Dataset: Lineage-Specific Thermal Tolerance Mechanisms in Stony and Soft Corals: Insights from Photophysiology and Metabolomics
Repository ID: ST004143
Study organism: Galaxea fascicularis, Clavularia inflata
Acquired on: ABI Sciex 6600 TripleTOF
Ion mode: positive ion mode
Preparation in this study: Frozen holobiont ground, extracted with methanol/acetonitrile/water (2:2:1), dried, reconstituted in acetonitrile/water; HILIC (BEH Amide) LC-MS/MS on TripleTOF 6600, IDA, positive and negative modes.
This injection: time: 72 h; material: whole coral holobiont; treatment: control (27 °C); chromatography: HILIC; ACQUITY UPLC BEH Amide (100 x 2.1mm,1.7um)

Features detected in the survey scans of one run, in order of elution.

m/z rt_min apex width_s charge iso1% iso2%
157.108 3.88 1.2e7 3 - - -
175.110 3.88 5.4e6 3 - - -
252.232 3.88 4.8e6 9 1 18 -
256.103 3.88 3.3e6 4 - - -
369.200 3.88 2.9e6 3 - - -
330.214 3.88 2.5e6 3 - - -
127.063 3.88 1.8e6 3 - - -
114.091 3.88 1.5e6 5 - - -
98.097 3.88 1.1e6 5 - - -
337.321 3.89 4.8e6 9 1 25 -
154.053 3.89 4.0e6 4 - - -
232.165 3.89 1.9e6 4 - - -
128.082 3.89 1.4e6 7 - - -
722.461 3.90 1.2e6 5 - - -
168.052 3.90 1.1e6 54 - - -
295.122 3.92 2.7e6 3 - - -
259.092 3.92 1.4e6 7 - - -
124.087 3.93 4.3e6 32 - - -
172.097 3.93 1.6e6 4 - - -
226.144 3.94 5.6e6 8 1 13 -
227.066 3.94 1.6e6 7 - - -
99.055 3.95 4.9e6 14 - - -
512.335 3.95 4.6e6 5 1 28 -
176.074 3.95 1.2e6 3 - - -
158.118 3.96 1.4e7 4 1 9 -
162.055 3.96 2.2e6 10 - - -
554.235 3.97 1.0e7 20 1 28 -
415.171 3.97 9.6e6 21 - - -
549.219 3.97 7.5e6 11 1 29 -
680.286 3.97 7.4e6 5 - - -
790.314 3.97 4.8e6 3 - - -
804.330 3.97 4.0e6 3 1 48 -
414.187 3.97 2.8e6 19 1 20 -
633.241 3.97 2.2e6 16 - - -
651.250 3.97 2.1e6 7 1 37 -
444.259 3.97 1.4e6 5 - - -
429.187 3.98 6.4e6 23 - - -
384.177 3.98 6.1e6 27 - - -
400.171 3.98 4.6e6 22 - - -
535.204 3.98 2.2e6 11 - - -
371.197 3.98 2.2e6 3 - - -
525.219 3.98 1.5e6 28 - - -
647.256 3.98 1.4e6 12 - - -
384.396 3.98 1.1e6 7 - - -
290.171 3.99 5.9e6 4 1 13 -
206.025 3.99 3.2e6 3 - - -
281.172 3.99 2.0e6 3 - - -
478.245 3.99 1.8e6 3 - - -
424.172 3.99 1.4e6 8 - - -
285.101 3.99 1.4e6 3 - - -
254.161 3.99 1.3e6 3 - - -
236.035 4.00 1.6e7 4 1 6 8
584.196 4.00 1.1e7 3 1 25 15
256.133 4.00 1.1e7 3 - - -
365.142 4.00 1.0e7 3 - - -
387.123 4.00 1.0e7 3 1 15 -
190.051 4.00 7.0e6 4 - - -
433.108 4.00 5.4e6 3 - - -
242.117 4.00 2.8e6 3 - - -
296.048 4.00 2.6e6 4 - - -
229.129 4.00 1.9e6 4 - - -
226.122 4.00 1.7e6 3 - - -
337.074 4.00 1.7e6 5 - - -
425.203 4.00 1.5e6 24 - - -
314.058 4.00 1.1e6 4 - - -
325.141 4.00 1.1e6 6 - - -
414.202 4.01 9.6e6 3 - - -
355.153 4.01 5.5e6 3 - - -
377.135 4.01 3.5e6 3 - - -
321.097 4.01 3.1e6 4 1 17 -
298.081 4.01 3.0e6 4 - - -
280.070 4.01 2.2e6 3 - - -
328.212 4.01 2.0e6 3 - - -
358.048 4.01 1.1e6 3 - - -
144.066 4.03 1.4e7 7 1 7 5
412.353 4.03 6.0e6 5 1 24 -
176.092 4.03 4.8e6 10 - - -
180.063 4.03 4.1e6 5 - - -
150.077 4.03 3.6e6 5 - - -
374.203 4.03 2.5e6 3 - - -
216.134 4.03 1.3e6 5 - - -
325.187 4.03 1.1e6 5 - - -
351.300 4.04 5.8e6 5 1 24 -
100.076 4.04 4.1e6 5 - - -
239.114 4.04 2.4e6 3 - - -
160.097 4.04 2.2e6 5 - - -
337.202 4.04 1.9e6 4 - - -
70.065 4.05 3.8e6 3 - - -
114.103 4.06 1.3e7 2 1 7 -
380.363 4.06 3.6e6 14 1 29 -
303.166 4.06 2.3e6 4 - - -
171.137 4.07 1.6e7 3 1 10 -
112.087 4.07 9.0e6 4 1 6 -
70.065 4.07 8.1e6 3 1 9 -
111.092 4.07 5.9e6 3 - - -
343.245 4.07 5.9e6 3 1 12 -
100.076 4.07 5.2e6 3 - - -
313.198 4.07 5.1e6 4 1 12 -
144.127 4.07 5.0e6 3 - - -
97.076 4.07 5.0e6 32 - - -
